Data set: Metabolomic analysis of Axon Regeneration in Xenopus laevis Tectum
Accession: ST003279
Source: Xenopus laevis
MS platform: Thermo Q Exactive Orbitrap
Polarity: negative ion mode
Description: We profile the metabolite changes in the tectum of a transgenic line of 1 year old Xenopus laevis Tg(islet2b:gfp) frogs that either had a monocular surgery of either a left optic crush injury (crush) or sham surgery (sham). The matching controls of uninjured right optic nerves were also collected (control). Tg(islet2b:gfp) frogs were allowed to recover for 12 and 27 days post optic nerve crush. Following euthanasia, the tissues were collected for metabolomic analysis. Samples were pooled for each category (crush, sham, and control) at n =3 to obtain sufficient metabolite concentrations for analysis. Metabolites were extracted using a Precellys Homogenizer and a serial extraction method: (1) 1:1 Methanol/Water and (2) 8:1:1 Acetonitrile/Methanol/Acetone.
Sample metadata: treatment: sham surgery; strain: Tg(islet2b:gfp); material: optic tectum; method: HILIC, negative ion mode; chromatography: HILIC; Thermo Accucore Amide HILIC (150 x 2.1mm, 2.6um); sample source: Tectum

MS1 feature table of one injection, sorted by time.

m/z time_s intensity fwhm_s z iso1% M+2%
195.906 108 8.9e3 8 - - -
246.805 108 8.8e3 9 - - -
125.899 108 8.6e3 7 - - -
312.732 108 8.5e3 4 - - -
292.897 108 8.4e3 6 - - -
243.903 108 7.1e3 6 - - -
180.899 108 6.9e3 4 - - -
105.959 108 6.8e3 7 - - -
265.877 108 6.7e3 5 - - -
188.894 108 5.9e3 7 - - -
314.729 108 5.1e3 5 - - -
310.734 108 4.9e3 6 - - -
170.870 108 4.9e3 7 - - -
146.938 108 4.8e3 8 - - -
242.896 108 4.5e3 7 - - -
98.906 108 4.4e3 14 - - -
179.862 108 4.3e3 19 - - -
158.870 108 4.2e3 13 - - -
125.898 108 4.1e3 7 - - -
146.907 108 4.0e3 5 - - -
247.854 108 3.7e3 6 - - -
248.803 108 3.7e3 6 - - -
210.884 108 3.4e3 18 - - -
127.896 108 3.3e3 13 - - -
215.138 108 3.0e3 29 - - -
93.007 110 1.3e4 4 - - -
167.836 110 5.8e3 25 - - -
169.833 113 5.3e3 27 - - -
194.855 113 3.4e3 37 - - -
196.811 115 4.5e4 6 - - -
92.006 115 3.9e4 4 - - -
82.971 115 3.2e4 6 - - -
93.007 115 1.2e4 4 - - -
177.865 115 6.9e3 21 - - -
437.688 115 5.0e3 10 - - -
506.708 115 4.0e3 13 - - -
173.084 116 4.8e3 7 - - -
179.980 117 3.2e3 9 - - -
164.835 118 6.5e4 9 - - -
191.855 118 4.9e4 5 - - -
190.928 118 4.9e4 4 - - -
421.227 118 4.7e4 16 - - -
185.865 118 3.1e4 7 - - -
212.884 118 3.1e4 3 - - -
138.859 118 3.0e4 4 - - -
218.817 118 3.0e4 12 - - -
164.004 118 2.7e4 8 - - -
197.803 118 2.7e4 4 - - -
220.814 118 2.5e4 12 - - -
195.806 118 2.3e4 12 - - -
168.989 118 2.2e4 20 - - -
263.115 118 2.2e4 10 - - -
180.972 118 2.1e4 7 - - -
128.959 118 2.0e4 4 - - -
180.899 118 1.9e4 8 - - -
207.918 118 1.8e4 8 - - -
158.846 118 1.6e4 4 - - -
197.889 118 1.6e4 4 - - -
141.867 118 1.4e4 7 - - -
105.959 118 1.4e4 7 - - -
199.800 118 1.4e4 4 - - -
441.682 118 1.4e4 4 - - -
142.896 118 1.3e4 25 - - -
159.878 118 1.3e4 7 - - -
194.988 118 1.3e4 18 - - -
594.323 118 1.3e4 10 - - -
134.046 118 1.3e4 6 - - -
439.685 118 1.2e4 8 - - -
119.946 118 1.1e4 8 - - -
159.869 118 1.1e4 5 - - -
298.943 118 1.1e4 13 - - -
135.970 118 1.1e4 6 - - -
224.909 118 1.0e4 4 - - -
236.081 118 1.0e4 10 - - -
170.870 118 1.0e4 12 - - -
235.926 118 1.0e4 10 - - -
124.983 118 9.8e3 4 - - -
206.012 118 9.6e3 14 - - -
166.832 118 8.0e3 4 - - -
305.964 118 8.0e3 21 - - -
195.816 118 7.9e3 42 - - -
307.961 118 7.9e3 6 - - -
260.828 118 7.9e3 8 - - -
161.875 118 7.8e3 4 - - -
213.883 118 7.2e3 5 - - -
235.077 118 6.6e3 9 - - -
168.886 118 6.5e3 6 - - -
203.844 118 6.2e3 7 - - -
163.846 118 6.1e3 5 - - -
161.849 118 6.0e3 5 - - -
91.001 118 5.9e3 8 - - -
199.886 118 5.6e3 6 - - -
259.001 118 5.5e3 19 - - -
163.839 118 5.4e3 9 - - -
172.867 118 5.3e3 8 - - -
179.841 118 5.1e3 10 - - -
188.894 118 4.8e3 8 - - -
242.900 118 4.8e3 4 - - -
224.803 118 4.8e3 8 - - -
196.947 118 4.6e3 13 - - -
